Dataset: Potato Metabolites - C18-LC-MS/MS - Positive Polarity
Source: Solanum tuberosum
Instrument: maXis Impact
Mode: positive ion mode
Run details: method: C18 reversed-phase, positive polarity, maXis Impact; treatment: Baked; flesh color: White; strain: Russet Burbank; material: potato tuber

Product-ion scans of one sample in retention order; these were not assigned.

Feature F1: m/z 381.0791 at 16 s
94.9308[10.3]
104.1174[6.1]
143.0171[9.8]
150.9219[5.2]
155.0238[5.2]
160.0518[5.4]
161.0394[7.9]
183.9822[6.5]
203.0530[100.0]
204.0553[8.1]
206.8854[12.2]
208.9712[28.0]
210.9391[9.0]
210.9978[5.0]
212.8500[8.0]
215.0462[5.9]
236.9957[5.8]
247.9135[7.8]
248.9011[15.6]
249.9130[7.0]
261.9241[6.9]
296.0557[7.6]

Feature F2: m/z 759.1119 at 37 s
121.0646[34.2]
138.0909[14.5]
622.0279[100.0]
623.0292[16.9]

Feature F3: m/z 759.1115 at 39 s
121.0649[40.8]
138.0910[16.3]
622.0285[100.0]
623.0315[15.4]

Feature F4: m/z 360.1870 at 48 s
86.0983[41.2]
112.0917[16.8]
116.0715[32.1]
127.0371[22.0]
136.0736[18.0]
138.0906[36.2]
141.1024[34.1]
155.1166[45.5]
157.1289[15.0]
158.0932[30.5]
166.0870[18.6]
175.1201[39.8]
176.1156[14.3]
182.0837[18.6]
183.1135[49.1]
185.1285[15.1]
200.1393[100.0]
214.9660[14.1]
239.0990[23.8]
256.1276[35.5]
271.1756[18.2]
272.1891[14.3]

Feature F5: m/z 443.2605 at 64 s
101.0723[4.3]
102.0538[5.1]
136.0617[100.0]
137.0652[12.2]
138.0610[5.0]
169.9903[4.4]
182.0857[4.3]
208.9664[5.3]
219.0268[5.0]
255.9971[4.1]
268.1014[31.5]
269.1066[4.2]
285.0735[4.2]

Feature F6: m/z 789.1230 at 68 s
151.0751[60.1]
152.0767[8.1]
168.1015[21.6]
622.0278[100.0]
623.0275[10.8]

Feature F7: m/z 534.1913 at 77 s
103.0529[14.0]
120.0826[34.0]
122.0902[12.6]
136.0620[17.1]
147.0672[12.6]
158.0427[24.9]
166.0895[25.4]
176.0376[19.7]
183.0287[18.8]
204.0318[42.7]
204.0718[16.4]
222.0434[64.1]
223.0471[12.4]
234.9952[17.1]
240.0538[43.0]
333.0263[15.7]
358.0292[12.6]
369.1128[100.0]
370.0514[20.2]
370.1161[19.2]
387.1221[28.5]
391.0992[16.9]

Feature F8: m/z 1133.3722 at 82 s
152.0565[64.8]
153.0588[5.3]
284.0986[100.0]
285.1010[14.2]
567.1901[12.7]

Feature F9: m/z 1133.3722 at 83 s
152.0567[68.8]
153.0579[4.7]
284.0992[100.0]
285.1011[12.4]
567.1880[13.2]

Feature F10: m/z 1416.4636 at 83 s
152.0561[34.2]
284.0985[100.0]
285.1010[13.0]
567.1887[36.5]
568.1898[8.0]

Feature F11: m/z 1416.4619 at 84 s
152.0565[34.4]
284.0981[100.0]
285.1006[12.3]
567.1882[22.0]
568.1925[7.2]

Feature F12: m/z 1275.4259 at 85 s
112.0511[9.9]
152.0561[89.9]
153.0565[18.2]
284.0977[100.0]
284.1509[8.0]
285.0999[11.4]
286.1173[11.3]
322.0524[6.3]
322.0833[9.9]
340.0696[7.3]
489.0471[6.5]
560.0702[7.3]
567.1927[26.0]
568.2023[13.4]
613.0713[9.6]
613.1451[7.3]
788.2291[7.0]
815.8595[6.5]
845.1967[6.1]
850.2632[7.5]
851.1669[6.0]
922.1951[6.8]

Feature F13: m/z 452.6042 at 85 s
98.0251[4.5]
108.0534[6.4]
120.0773[6.0]
127.1148[4.5]
130.0390[6.0]
135.0297[8.8]
152.0570[100.0]
153.0596[19.1]
153.1252[5.0]
206.1263[4.6]
223.9852[4.8]
230.0093[4.8]
254.9863[4.8]
280.0145[5.7]
285.1083[5.9]
286.1159[4.6]
333.0099[7.2]
339.9954[5.3]
357.0243[21.0]
358.0253[6.1]
359.0235[11.4]
373.0172[4.7]

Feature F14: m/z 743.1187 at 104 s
105.0706[15.8]
122.0976[15.8]
540.0046[5.4]
622.0274[100.0]
623.0282[22.4]

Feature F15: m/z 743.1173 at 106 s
105.0686[18.0]
122.0972[15.4]
540.0033[5.3]
622.0270[100.0]
623.0349[15.6]
624.0344[4.2]

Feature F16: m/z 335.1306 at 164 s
84.0422[8.6]
107.0512[12.9]
109.0267[12.0]
110.0738[8.2]
115.9603[10.9]
127.0333[11.7]
130.9999[8.0]
136.0680[10.9]
137.0225[47.5]
137.0652[9.1]
140.0399[8.7]
145.0583[8.9]
145.1181[11.7]
155.0334[26.6]
158.0331[10.2]
161.0519[14.0]
173.0755[20.4]
175.0687[8.7]
190.0291[11.7]
191.1353[8.9]
206.9421[8.6]
335.1307[100.0]

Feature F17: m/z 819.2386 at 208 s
146.0595[5.7]
188.0709[100.0]
189.0740[10.9]
205.0974[91.3]
206.1006[13.1]

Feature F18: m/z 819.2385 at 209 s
146.0601[6.8]
188.0709[93.1]
189.0737[11.8]
205.0974[100.0]
206.0999[12.7]

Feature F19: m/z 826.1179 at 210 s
188.0707[46.5]
189.0737[6.5]
205.0968[18.8]
622.0289[100.0]
623.0293[15.1]

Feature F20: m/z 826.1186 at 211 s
188.0705[38.2]
189.0740[5.4]
205.0967[19.1]
622.0281[100.0]
623.0294[15.0]

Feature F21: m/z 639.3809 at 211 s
110.0711[43.6]
155.0917[9.5]
166.0602[4.6]
171.1491[8.2]
185.0447[5.0]
188.0711[4.7]
237.1368[4.5]
266.1242[7.4]
336.2074[7.5]
446.0695[5.0]
487.2788[4.5]
531.7958[13.3]
532.3081[4.9]
540.3194[10.7]
589.8446[5.4]
603.8676[9.3]
630.3872[5.3]
630.8678[8.6]
631.3689[7.6]
631.8671[8.3]
632.3661[4.8]
639.3787[100.0]

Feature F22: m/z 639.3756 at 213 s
110.0700[29.3]
138.0645[9.0]
146.0610[7.4]
166.0602[8.0]
171.1481[12.7]
188.0685[11.5]
205.0916[20.7]
249.0954[6.1]
266.1196[11.2]
336.1994[17.1]
439.2346[8.8]
463.0971[6.4]
514.7761[8.3]
523.2851[6.2]
531.7992[9.9]
532.3002[16.2]
540.3121[11.9]
603.8547[9.7]
604.3561[8.4]
630.8613[16.2]
631.3624[13.2]
639.3734[100.0]

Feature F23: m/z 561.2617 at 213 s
97.0259[24.0]
102.0573[11.1]
126.0649[21.4]
130.0512[63.1]
146.0618[24.0]
147.0747[31.2]
148.0768[15.7]
181.0975[16.3]
183.1128[45.8]
183.1643[12.1]
184.1100[17.9]
188.0679[100.0]
189.0689[15.5]
199.1048[17.9]
205.0959[40.1]
206.1043[11.1]
255.0052[10.5]
357.1686[17.9]
383.0186[11.9]
385.9948[19.6]
402.9936[10.5]
540.3196[13.9]

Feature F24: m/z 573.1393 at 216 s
97.0278[34.9]
101.0725[12.5]
112.0469[7.3]
136.0606[100.0]
137.0592[11.6]
147.0766[7.7]
166.0712[7.2]
169.0560[11.3]
186.0851[14.1]
188.0694[16.5]
205.1065[9.4]
213.0139[7.4]
226.0802[18.6]
250.0881[13.8]
260.1600[9.6]
297.1152[9.4]
315.1260[18.7]
316.1364[8.1]
329.0100[7.0]
347.0222[8.3]
462.0964[34.1]
463.0967[8.7]

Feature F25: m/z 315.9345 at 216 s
110.0702[46.7]
112.0505[4.9]
112.0858[7.1]
115.0858[4.9]
118.0638[7.5]
121.0404[4.5]
122.0691[5.6]
129.0986[9.6]
132.0795[5.6]
142.0670[5.2]
144.0787[14.6]
146.0584[66.9]
151.0875[4.9]
157.1042[6.1]
159.0892[16.6]
170.0584[7.1]
188.0683[100.0]
189.0737[7.2]
205.0930[13.0]
219.1218[4.8]
220.1111[5.6]
283.1389[5.7]

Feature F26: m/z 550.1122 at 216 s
95.0222[4.5]
97.0283[11.2]
112.0493[100.0]
113.0511[4.3]
188.0683[10.5]

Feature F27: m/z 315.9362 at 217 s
84.0813[4.3]
93.0440[5.0]
110.0711[20.9]
111.0686[4.6]
118.0636[12.3]
129.1007[4.1]
132.0803[9.5]
144.0795[17.3]
146.0590[66.0]
147.0645[4.8]
151.0877[4.7]
159.0899[13.1]
160.0784[4.0]
164.1167[6.1]
170.0575[9.0]
188.0699[100.0]
189.0734[5.6]
205.0970[8.5]
283.1406[5.4]

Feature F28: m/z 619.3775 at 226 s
125.9914[8.1]
129.1028[9.9]
171.1484[18.7]
226.1179[10.0]
331.9538[14.5]
351.9613[12.4]
391.9749[8.2]
393.9693[32.0]
413.9730[19.4]
415.9739[12.7]
455.9870[15.9]
475.9934[21.9]
476.2756[8.0]
477.9882[38.7]
511.7923[19.0]
520.3094[24.6]
520.8074[16.7]
540.0037[100.0]
541.0093[8.2]
558.0154[37.6]
583.8558[9.5]
619.3781[95.4]

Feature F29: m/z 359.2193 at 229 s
84.0794[9.3]
86.0982[17.6]
93.0426[9.0]
110.0706[100.0]
112.0850[9.5]
120.0788[13.0]
123.0428[15.2]
129.1022[39.1]
131.0842[12.7]
143.1212[18.5]
152.0560[14.9]
156.0789[12.4]
165.0548[17.4]
175.1199[12.2]
178.1373[9.6]
185.1660[15.2]
186.1246[13.0]
197.1285[11.3]
209.1415[9.3]
226.0844[10.7]
242.1485[10.0]
266.1193[10.0]

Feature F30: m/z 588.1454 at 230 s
97.0314[11.7]
110.0695[4.2]
119.0359[4.7]
129.0990[8.1]
136.0619[100.0]
147.0768[4.6]
201.0906[5.3]
257.1595[5.2]
308.0911[4.4]
311.1719[5.9]
314.1738[5.5]
356.2181[4.0]
387.2778[4.1]

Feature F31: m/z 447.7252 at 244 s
86.1001[24.3]
110.0696[60.4]
120.0795[33.6]
129.1015[67.1]
130.0509[32.0]
136.0754[43.8]
141.1057[28.1]
156.0482[35.8]
158.0967[26.0]
169.0958[24.8]
175.1204[38.0]
177.0518[34.6]
186.1228[100.0]
187.1257[28.1]
187.1419[28.1]
201.1254[36.3]
203.1241[24.3]
213.0661[32.7]
214.1194[44.5]
215.1375[27.4]
260.1009[28.9]
305.1160[26.0]

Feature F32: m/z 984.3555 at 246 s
125.0596[10.6]
126.0616[4.2]
142.0856[32.1]
143.0886[7.7]
145.0283[9.3]
160.0971[96.0]
161.1002[10.2]
177.0546[100.0]
178.0582[12.5]
195.0684[6.1]
304.1387[6.7]
321.0960[8.4]
322.1482[32.9]
323.1513[6.8]
339.1064[28.9]
340.1085[4.3]
529.3014[4.3]
984.3552[23.6]

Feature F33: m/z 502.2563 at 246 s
84.0826[22.6]
110.0730[29.9]
120.0794[50.9]
129.1017[69.6]
136.0753[100.0]
155.0799[24.0]
156.0739[22.6]
165.0549[26.0]
169.1364[35.9]
172.0698[23.4]
173.1286[26.6]
175.1197[58.3]
181.0507[24.5]
185.0942[28.8]
187.1050[36.8]
197.1305[31.4]
243.1422[27.8]
275.1486[35.8]
354.2125[43.9]
357.2013[34.2]
404.7331[22.6]
493.2473[23.8]

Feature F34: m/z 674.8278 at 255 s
136.0754[100.0]
137.0788[10.2]
159.1128[27.5]
163.0407[8.7]
175.1183[17.8]
187.1074[22.4]
197.1284[8.1]
202.0820[12.4]
233.0929[38.4]
250.1182[10.5]
261.0866[15.9]
278.1121[47.1]
279.1161[7.9]
317.1086[12.3]
318.2015[7.6]
320.1253[9.2]
354.2110[21.6]
357.1997[8.1]
371.2404[17.5]
463.1449[15.1]
480.1712[15.2]
666.3200[8.2]

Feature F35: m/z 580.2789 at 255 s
86.0988[5.5]
115.0878[6.2]
117.0331[4.5]
129.1017[37.5]
135.0423[11.5]
145.0283[10.5]
163.0391[100.0]
163.0805[4.4]
164.0423[20.7]
165.0465[6.1]
200.1383[12.7]
201.1367[7.3]
212.1014[6.6]
216.0966[4.9]
245.1891[5.3]
270.1800[8.4]
313.2204[6.3]
314.2260[6.3]
444.3181[12.5]
445.3246[8.6]
446.3239[5.1]
580.2724[4.7]

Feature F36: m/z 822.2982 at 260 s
125.0597[20.4]
142.0856[52.9]
143.0853[6.5]
145.0268[6.8]
160.0968[81.6]
161.0958[9.2]
163.0425[5.5]
177.0535[100.0]
178.0564[10.3]
195.0638[6.7]
199.0746[4.5]
304.1397[6.4]
305.1371[6.8]
321.0963[5.9]
322.1452[15.4]
323.1531[6.2]
339.1086[20.6]
517.0580[5.0]
822.2966[18.3]

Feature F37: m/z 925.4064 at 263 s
120.0803[27.8]
165.1012[24.6]
229.1169[20.2]
247.1276[14.6]
248.1362[9.5]
259.1066[13.9]
276.1331[100.0]
277.1357[15.8]
357.1743[4.2]
375.1858[6.0]
405.1747[36.5]
406.1773[8.4]
504.2422[4.7]
505.2289[8.4]
522.2532[74.3]
523.2563[23.1]
524.2581[4.7]

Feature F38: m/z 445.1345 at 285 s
117.0343[4.9]
129.1015[11.1]
136.0754[5.2]
141.0195[4.1]
145.0285[40.2]
149.0596[4.4]
177.0549[100.0]
178.0581[11.9]

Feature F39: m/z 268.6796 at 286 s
84.0822[30.0]
86.0988[6.6]
91.0555[53.5]
92.0605[7.7]
96.0810[4.5]
107.0509[14.8]
111.0935[8.2]
118.0644[5.8]
119.0507[42.4]
120.0537[8.5]
120.0838[15.7]
122.0604[5.2]
129.1043[44.4]
136.0775[100.0]
137.0788[12.1]
147.0455[16.4]
152.1460[9.4]
157.1395[6.5]
169.1366[5.4]
197.1693[11.2]
224.1757[5.8]
242.1872[4.3]

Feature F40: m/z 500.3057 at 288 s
102.0567[23.5]
117.1044[51.9]
129.1034[34.8]
130.0871[22.6]
147.1160[32.7]
152.0728[23.4]
157.0998[26.1]
159.0802[28.6]
182.1326[28.6]
183.1165[72.7]
187.0756[73.5]
194.0852[53.2]
200.1432[71.7]
211.1117[41.5]
228.1383[77.8]
244.0979[24.9]
260.2011[39.2]
283.1105[25.9]
301.1198[100.0]
386.2130[23.6]
400.1893[24.0]
414.2022[23.2]

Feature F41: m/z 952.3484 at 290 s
129.1026[6.8]
142.0856[6.9]
145.0292[6.3]
147.0450[33.8]
160.0977[11.7]
170.1369[5.0]
177.0557[100.0]
178.0584[12.4]
197.1255[5.0]
226.1546[7.3]
309.1044[8.9]
314.1378[5.8]
321.0961[4.8]
339.1088[27.1]
340.1076[8.7]
455.1578[5.6]
468.1906[6.3]
485.1666[26.8]
486.1706[6.5]
949.4890[6.5]
950.4948[6.7]
952.3597[6.6]

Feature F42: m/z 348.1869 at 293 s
112.1120[4.9]
123.0445[100.0]
124.0473[7.7]
137.0593[5.0]
165.0549[15.3]
222.1130[93.9]
223.1157[9.5]
293.1862[26.1]

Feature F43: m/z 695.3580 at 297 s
163.0376[7.5]
220.0948[38.7]
221.0974[5.5]
222.1105[17.8]
291.1677[8.6]
293.1830[13.8]
531.3135[17.5]
532.3162[6.5]
693.3423[100.0]
695.3536[29.2]

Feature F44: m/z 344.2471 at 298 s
86.0952[59.1]
87.0979[5.3]
123.0406[7.6]
132.0987[11.5]
135.0400[8.5]
145.0256[5.6]
163.0349[16.3]
165.0501[5.1]
185.1610[100.0]
186.1630[11.4]
213.1544[11.6]
222.1071[14.6]
231.1643[27.0]

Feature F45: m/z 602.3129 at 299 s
102.0541[21.7]
120.0764[38.4]
129.0995[88.1]
130.0790[20.5]
136.0717[53.6]
147.1084[34.7]
171.1439[100.0]
172.0680[46.8]
173.1243[29.3]
185.1624[20.7]
186.1210[26.7]
199.1398[50.2]
201.1178[29.8]
216.0961[25.5]
222.1085[26.0]
226.0816[26.5]
229.0858[36.3]
230.0731[23.9]
260.1878[28.0]
276.1635[22.4]
330.1303[31.3]
600.2776[23.6]

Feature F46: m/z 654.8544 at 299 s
86.0952[43.4]
120.0774[37.9]
129.0999[100.0]
131.0788[22.7]
136.0717[29.0]
147.0726[27.0]
157.1302[54.9]
159.0721[26.6]
171.1430[49.2]
172.0669[58.2]
183.1457[30.1]
185.1229[31.4]
201.1133[26.4]
215.0953[20.5]
228.1353[22.2]
229.0893[35.5]
243.1057[46.6]
256.1236[23.1]
311.1664[21.6]
313.1383[30.3]
643.3266[27.9]
646.3338[20.9]

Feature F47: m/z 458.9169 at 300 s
84.0791[26.9]
86.0951[32.2]
110.0693[71.9]
120.0784[70.4]
129.0997[100.0]
130.0835[37.2]
143.1137[17.6]
147.1096[35.2]
166.0567[22.7]
183.1459[20.2]
185.1605[25.2]
187.1041[55.9]
207.1081[43.4]
215.0980[20.1]
244.1236[17.8]
251.1439[22.1]
266.1551[54.8]
294.1766[23.7]
313.1445[18.6]
326.1641[25.7]
341.1367[19.3]
381.2045[22.0]

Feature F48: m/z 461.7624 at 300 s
84.0797[18.6]
86.0944[33.6]
110.0686[100.0]
111.0723[15.8]
114.0520[17.0]
120.0786[37.9]
129.0991[96.2]
143.1156[36.9]
147.1104[15.4]
166.0576[30.6]
185.1599[15.6]
187.1040[42.9]
207.1063[19.3]
223.1504[20.9]
234.1188[17.5]
248.1448[24.1]
251.1459[31.3]
266.1555[58.7]
294.1740[14.5]
341.1383[16.5]
379.2366[20.8]
389.2318[26.8]

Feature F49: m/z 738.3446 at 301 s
86.0969[14.6]
120.0790[14.2]
129.0994[43.6]
136.0717[100.0]
157.1317[29.2]
183.1107[20.8]
185.1230[24.0]
201.1194[96.0]
211.1044[17.1]
227.0603[13.8]
229.1151[27.0]
233.1462[27.9]
279.0922[20.1]
300.1517[17.6]
350.2106[19.0]
517.2228[20.6]
555.3474[44.7]
556.3501[15.3]
573.7704[17.9]
609.3170[18.2]
679.8619[13.5]
726.4048[22.6]

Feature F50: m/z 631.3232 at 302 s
86.0964[16.8]
120.0769[34.4]
129.0992[100.0]
130.0462[24.5]
147.0730[38.9]
164.1039[17.2]
183.1439[42.2]
185.1600[20.2]
187.1025[38.2]
200.1345[20.6]
215.0967[24.9]
263.1688[21.9]
276.1653[30.2]
284.1165[20.2]
293.1804[21.5]
325.0984[25.4]
326.1636[29.4]
351.0767[20.1]
430.7344[17.2]
502.2868[24.6]
570.3093[35.6]
590.3165[23.4]

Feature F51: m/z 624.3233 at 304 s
129.0977[4.8]
136.0715[19.3]
189.1165[5.1]
393.9595[6.3]
475.9772[4.7]
477.9754[5.0]
539.9887[18.0]
557.9991[5.0]
622.0103[100.0]

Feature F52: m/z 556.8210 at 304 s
84.0791[19.6]
86.0949[28.0]
101.0696[28.3]
129.0977[39.1]
136.0703[25.6]
147.1072[42.0]
183.1057[53.9]
185.1582[100.0]
187.0648[41.2]
200.1349[49.0]
213.1530[29.2]
226.0730[18.2]
228.1253[28.6]
244.0887[17.7]
256.0861[19.0]
260.1917[26.8]
283.0946[16.9]
301.1045[52.5]
341.2072[27.4]
414.1885[24.5]
441.7437[19.2]
442.2451[19.0]

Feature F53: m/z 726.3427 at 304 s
120.0769[23.1]
129.0989[100.0]
130.0447[27.6]
147.0725[37.3]
183.1440[26.3]
185.1589[73.4]
187.1019[36.2]
201.1180[22.6]
207.1038[21.8]
213.1537[26.0]
276.1631[28.3]
326.1642[39.1]
334.1822[33.8]
376.7243[40.4]
448.2329[39.7]
491.2455[27.0]
502.2826[30.1]
570.3058[73.8]
571.3117[35.1]
590.3132[22.2]
649.3440[29.6]
683.3124[38.6]

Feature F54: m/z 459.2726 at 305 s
86.0955[27.7]
120.0786[14.3]
129.1017[9.7]
132.0995[6.5]
142.0835[12.3]
155.1125[5.5]
156.0953[5.9]
157.1294[10.8]
169.0930[8.0]
183.1094[36.3]
185.0895[5.6]
185.1613[10.0]
187.1034[86.0]
188.1055[7.2]
201.1191[55.9]
202.1228[11.4]
215.0962[19.6]
229.1131[100.0]
230.1152[12.3]
231.1652[29.8]
282.1745[9.1]
328.1776[5.8]

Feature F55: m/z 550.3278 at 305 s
84.0794[38.7]
86.0947[43.4]
120.0784[33.1]
129.0994[100.0]
136.0720[69.5]
147.1096[35.9]
159.0876[27.4]
169.1304[50.2]
182.1212[27.4]
183.1093[56.7]
185.1606[87.0]
187.0681[41.2]
187.1425[26.6]
199.1056[33.0]
200.1342[53.2]
213.1534[31.3]
228.1301[32.2]
260.1890[33.7]
270.1022[44.5]
288.1140[37.1]
393.2171[27.2]
435.2487[33.1]

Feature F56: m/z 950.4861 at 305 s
147.0404[15.0]
177.0513[90.6]
197.0889[15.3]
215.0980[20.4]
268.1253[29.2]
286.1338[38.6]
287.1391[10.8]
301.0652[10.6]
331.0739[18.7]
332.0814[12.1]
339.1024[16.9]
369.1712[18.6]
387.1794[18.7]
452.2038[40.5]
468.1759[13.7]
470.2128[55.7]
471.2166[14.7]
485.1577[31.4]
488.2230[13.3]
583.2931[26.4]
584.2950[12.7]
950.4832[100.0]

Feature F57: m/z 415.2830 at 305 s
86.0947[53.3]
110.0700[11.8]
114.1070[8.7]
118.0808[8.8]
118.0864[8.0]
119.0835[9.6]
120.0786[10.5]
129.0995[9.9]
136.0702[15.7]
141.0994[15.3]
156.0716[7.4]
157.1296[100.0]
159.0897[15.7]
183.1517[7.2]
185.1243[66.7]
185.1597[9.9]
187.0881[9.4]
189.1209[7.7]
213.1519[9.0]
222.1072[8.9]
231.1642[30.4]
278.1454[7.3]

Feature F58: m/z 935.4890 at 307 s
197.0893[17.5]
215.0999[13.1]
258.1419[8.3]
260.1912[10.2]
268.1266[40.2]
277.1151[8.9]
286.1371[65.4]
287.1383[14.2]
327.1650[9.5]
357.1730[50.2]
440.2066[49.1]
441.2102[11.1]
458.2192[27.1]
459.2208[13.1]
553.2882[28.3]
554.2930[10.6]
606.8269[14.5]
650.3431[8.5]
730.3539[8.8]
730.6902[8.5]
926.9819[10.2]
935.4906[100.0]

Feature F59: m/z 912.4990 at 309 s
129.1015[33.4]
136.0733[19.7]
177.0537[21.4]
197.1275[18.0]
285.1183[13.4]
303.1259[24.0]
312.1217[12.8]
328.2198[27.4]
371.1528[13.3]
431.1791[13.4]
442.2803[18.1]
454.1865[19.8]
456.2391[14.5]
472.1996[18.0]
585.2852[40.9]
586.2874[20.2]
613.3017[14.8]
628.3548[18.0]
670.2778[17.3]
781.4056[16.6]
909.4555[13.9]
912.4954[100.0]

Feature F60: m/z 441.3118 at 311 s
86.0981[15.6]
116.0720[33.3]
185.1671[100.0]
186.1695[9.7]
213.1620[52.4]
214.1649[5.0]
229.1571[20.0]
